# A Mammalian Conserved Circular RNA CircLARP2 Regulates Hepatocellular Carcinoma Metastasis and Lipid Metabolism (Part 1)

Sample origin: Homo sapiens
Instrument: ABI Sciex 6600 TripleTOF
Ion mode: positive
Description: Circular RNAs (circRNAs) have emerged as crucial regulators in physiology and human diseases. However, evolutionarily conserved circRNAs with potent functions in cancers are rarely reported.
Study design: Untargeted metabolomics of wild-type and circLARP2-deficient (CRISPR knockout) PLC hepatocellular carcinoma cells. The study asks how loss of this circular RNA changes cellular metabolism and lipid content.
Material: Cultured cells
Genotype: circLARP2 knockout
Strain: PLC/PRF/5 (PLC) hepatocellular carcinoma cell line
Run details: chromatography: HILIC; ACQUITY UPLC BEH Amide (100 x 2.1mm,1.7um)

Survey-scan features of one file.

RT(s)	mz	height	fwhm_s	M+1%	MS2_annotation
49	268.103	3.7e7	4	-	C10H13N5O4 [M+H]+
49	204.123	3.3e7	6	10	C9H18NO4+
56	262.237	4.0e7	7	16	C14H32NO3+
57	290.268	1.3e8	7	17
57	218.211	8.7e7	7	13	C12H28NO2+
57	334.294	2.6e7	5	18	C18H40NO4+
58	246.242	3.6e8	6	15	C14H32NO2+
60	477.379	7.2e7	3	29
61	226.146	8.2e7	4	9
61	376.258	6.8e7	5	24	C21H34N3O3+
61	227.154	5.0e7	4	17
64	384.307	5.3e7	4	23
64	406.352	2.9e7	7	23
66	225.138	3.1e8	8	14	C15H17N2+
67	274.273	4.2e9	3	17
67	318.299	1.4e9	4	19
67	362.325	2.7e8	6	21
67	256.263	9.2e7	4	19
67	340.281	5.4e7	2	20
69	340.281	5.4e7	1	-
69	230.247	7.0e7	4	16
70	340.281	3.0e7	1	-
71	290.268	3.9e7	4	19	C16H36NO3+
74	288.289	3.4e7	7	-
78	390.357	1.1e8	6	25
78	412.338	2.9e7	4	26
80	346.330	2.5e8	8	21
82	302.304	8.2e8	8	19
89	494.323	3.5e7	6	27
105	374.362	2.4e8	8	25	C22H48NO3+
105	282.278	5.7e7	7	20
105	418.388	5.0e7	7	25
111	330.336	6.5e8	8	21
111	530.346	2.8e8	8	36	C31H48NO6+
111	400.341	1.3e8	6	27	CAR 16:0, C23H45NO4 [M+H]+
111	429.260	1.3e8	9	26
111	485.289	1.2e8	8	32	C29H41O6+
111	452.336	1.1e8	7	29	C26H46NO5+
111	507.271	7.8e7	9	34
111	523.245	4.8e7	9	32
112	502.315	4.0e7	6	32	C29H44NO6+
113	496.339	1.5e8	8	28	LPC 16:0, C24H50NO7P [M+H]+
113	400.377	7.1e7	9	24	C24H50NO3+
115	356.351	2.4e8	8	24
116	426.357	8.2e7	5	28	CAR 18:1, C25H47NO4 [M+H]+
117	522.354	2.4e8	8	29	LPC 18:1, C26H52NO7P [M+H]+
124	480.344	2.9e7	10	28	C24H51NO6P+
133	280.263	3.6e7	6	18	C18H34NO+
154	358.367	1.2e8	7	24
167	256.263	5.0e7	6	17
178	282.278	4.8e8	5	19	C18H36NO+
178	304.260	7.4e7	4	19
178	563.550	6.8e7	6	40	C36H71N2O2+
182	388.393	3.3e7	9	29
282	413.265	2.8e8	5	26
282	391.283	1.5e8	7	26
282	436.341	9.3e7	4	26
282	803.541	7.2e7	6	50
282	454.292	4.8e7	7	30
282	429.239	3.3e7	4	29
372	338.341	3.8e8	7	24	C22H44NO+
372	360.323	1.1e8	6	24
372	675.674	5.9e7	9	50	C44H87N2O2+
470	675.542	3.7e8	7	42	C37H75N2O6P [M+H]+
470	697.524	5.3e7	8	45	C37H75N2NaO6P+
471	778.536	6.7e7	6	49	C44H76NO8P [M+H]+
476	678.505	5.5e8	7	41	C36H72NO8P [M+H]+
476	700.487	4.3e7	7	43
480	804.552	9.3e7	9	52	C46H78NO8P [M+H]+
480	723.539	6.5e7	8	44	C39H77N2NaO6P+
482	701.557	5.0e8	7	45	C39H77N2O6P [M+H]+
487	704.520	7.4e8	14	42	C38H75NO8P+
487	512.503	2.9e8	6	35	C32H66NO3+
487	726.503	4.5e7	8	43
492	754.536	8.6e7	7	47
492	599.502	6.2e7	8	42
497	394.346	1.6e8	5	30
498	885.547	2.9e7	7	55	C47H81O13P [M+H]+
499	730.536	9.2e8	16	45	C40H77NO8P+
499	625.517	1.8e8	8	48	C41H69O4+
499	780.552	1.2e8	7	51	C44H78NO8P [M+H]+
499	677.557	7.1e7	5	36	C37H77N2O6P [M+H]+
499	692.521	4.2e7	7	41	C37H74NO8P [M+H]+
499	762.505	3.2e7	6	46	C43H73NO8P+
499	830.567	3.2e7	13	55
499	902.573	2.8e7	8	56	PI 38:5, C47H81O13P [M+NH4]+
504	752.518	3.4e7	11	46	C40H76NO8P [M+Na]+
508	792.551	3.5e7	8	51	C45H79NO8P+
511	689.557	5.0e8	7	42
511	711.539	4.2e7	9	40
515	692.520	1.8e8	7	41	C37H74NO8P [M+H]+
518	780.551	2.8e8	8	50	C44H78NO8P [M+H]+
524	664.526	4.5e7	7	41	C36H75NO7P+
525	718.536	5.2e8	8	42
525	756.552	2.7e8	23	48
525	806.567	2.0e8	8	53	C46H81NO8P+
525	719.569	5.7e7	7	48	C39H79N2O7P [M+H]+
529	768.552	4.1e7	6	43
532	1087.684	4.7e7	7	66
532	690.541	3.8e7	15	40	C38H77NO7P+
535	744.552	3.1e8	15	45	C41H78NO8P [M+H]+
535	782.567	1.6e8	16	46
538	1024.676	3.9e7	8	58
538	738.505	3.2e7	9	45
538	1046.658	2.9e7	8	56
540	730.536	2.0e8	6	47	C40H77NO8P+
540	794.567	3.6e7	11	-	C45H80NO8P [M+H]+
541	339.289	2.8e7	15	26	C21H39O3+
543	764.521	4.8e7	7	51	C43H75NO8P+
543	601.518	4.3e7	6	45
544	651.533	2.7e7	5	46	C43H72O5 [M+H-H2O]+
544	828.550	2.7e7	6	53	C46H80NO8P [M+Na]+
545	1612.130	6.1e7	4	115
546	806.567	1.6e9	8	52	C46H81NO8P+
547	1509.135	9.8e7	5	100
548	764.557	1.4e8	6	46	C44H78NO7P [M+H]+
549	703.573	3.7e9	8	46
549	1406.140	1.8e8	5	89
549	770.567	5.0e7	16	47	C43H81NO8P+
549	725.555	4.8e7	9	44
550	1535.150	3.0e7	6	103
551	1409.100	1.3e8	6	93
553	706.536	2.6e9	7	42	PC 30:0, C38H76NO8P [M+H]+
553	832.583	6.8e8	9	56	C48H82NO8P [M+H]+
554	1412.064	1.8e8	5	89
554	790.573	5.9e7	8	59	C46H81NO7P+
554	1538.112	5.0e7	7	87
556	862.623	3.2e7	7	53	Hex2Cer 34:1;O2, C46H87NO13 [M+H]+
557	1438.081	1.2e8	5	85
557	836.542	6.6e7	6	57	PS 40:6, C46H78NO10P [M+H]+
557	577.518	3.4e7	6	41	C37H70O5 [M+H-H2O]+
558	766.573	9.0e7	7	49	C44H81NO7P+
559	603.533	6.0e7	10	44	C39H71O4+
561	1464.098	5.2e8	7	95
561	729.589	7.0e7	8	53	C41H82N2O6P+
561	904.589	2.9e7	6	53
562	732.552	6.4e9	9	44
562	627.533	1.8e8	7	-	C41H71O4+
563	628.537	8.6e7	7	-
565	1514.114	6.6e7	4	85
565	782.567	6.8e8	7	50
566	1490.114	2.0e8	11	92
567	764.521	1.0e8	5	44
567	1540.129	5.1e7	6	105
567	623.502	2.7e7	5	51	C41H68O5 [M+H-H2O]+
569	758.567	3.6e9	18	47	C42H81NO8P+
569	1516.128	1.4e8	7	86
569	762.526	3.7e7	10	47	PS 34:1, C40H76NO10P [M+H]+
570	1566.145	3.1e7	9	97
571	808.583	6.0e8	8	51
571	790.536	1.4e8	8	53
571	761.577	9.5e7	18	15
571	722.510	9.4e7	6	45	C41H73NO7P+
572	577.518	5.7e7	9	35	C37H69O4+
572	649.518	3.3e7	7	53
574	834.599	1.1e8	9	54	C48H84NO8P [M+H]+
574	1522.117	3.1e7	6	106
575	790.572	9.4e8	7	52	C46H81NO7P+
575	720.552	2.5e8	8	47	C39H79NO8P+
575	748.526	2.6e7	7	37
577	1548.135	5.5e7	6	99
577	722.558	2.6e7	9	-
578	540.534	8.9e7	9	40	C34H70NO3+
579	705.589	6.0e8	7	45	C39H82N2O6P+
579	520.508	4.4e7	6	41	Cer 34:1;O2, C34H67NO3 [M+H-H2O]+
579	682.560	9.9e7	6	40	C40H77NO8 [M+H-H2O]+
579	700.571	6.3e7	6	53	HexCer 34:1;O2, C40H77NO8 [M+H]+
581	1542.145	6.0e7	8	97
582	816.588	4.4e8	8	55	C48H82NO7P [M+H]+
582	820.582	3.5e7	5	47	C47H83NO8P+
582	550.490	2.9e7	6	21
583	1568.160	3.3e7	7	94
584	784.583	2.0e9	8	48
584	690.505	1.6e8	6	38
584	549.487	6.8e7	6	-
584	770.567	5.6e7	6	43	C43H81NO8P+
584	603.533	4.8e7	8	44
586	740.521	2.2e8	7	44	PE 36:4, C41H74NO8P [M+H]+
586	599.502	6.8e7	7	41
587	690.541	6.5e8	8	42	C38H77NO7P+
588	792.588	1.1e9	7	54
588	717.589	1.0e8	7	47	C40H81N2O6P [M+H]+
591	720.552	5.3e8	6	43	C39H79NO8P+
591	716.521	2.1e8	7	44	C39H75NO8P+
591	575.502	7.7e7	8	48
591	629.549	4.9e7	9	54	C41H73O4+
591	796.582	4.0e7	9	-	C45H83NO8P+
591	818.604	7.2e8	6	53
591	766.536	3.6e8	6	47
591	808.583	1.4e8	8	50
591	834.599	1.4e8	7	56	C48H84NO8P [M+H]+
591	1194.815	6.9e7	5	81
592	625.518	8.4e7	8	46	C41H69O4+
594	716.557	9.0e8	14	45	C40H78NO7P [M+H]+
594	860.615	5.3e7	8	53
594	792.552	2.8e7	5	53	C45H79NO8P+
595	1530.146	2.8e7	6	93
596	766.573	6.5e8	8	50	PC O-36:5, C44H80NO7P [M+H]+
596	1462.121	3.3e7	7	84
597	746.567	2.4e9	9	46	C41H80NO8P [M+H]+
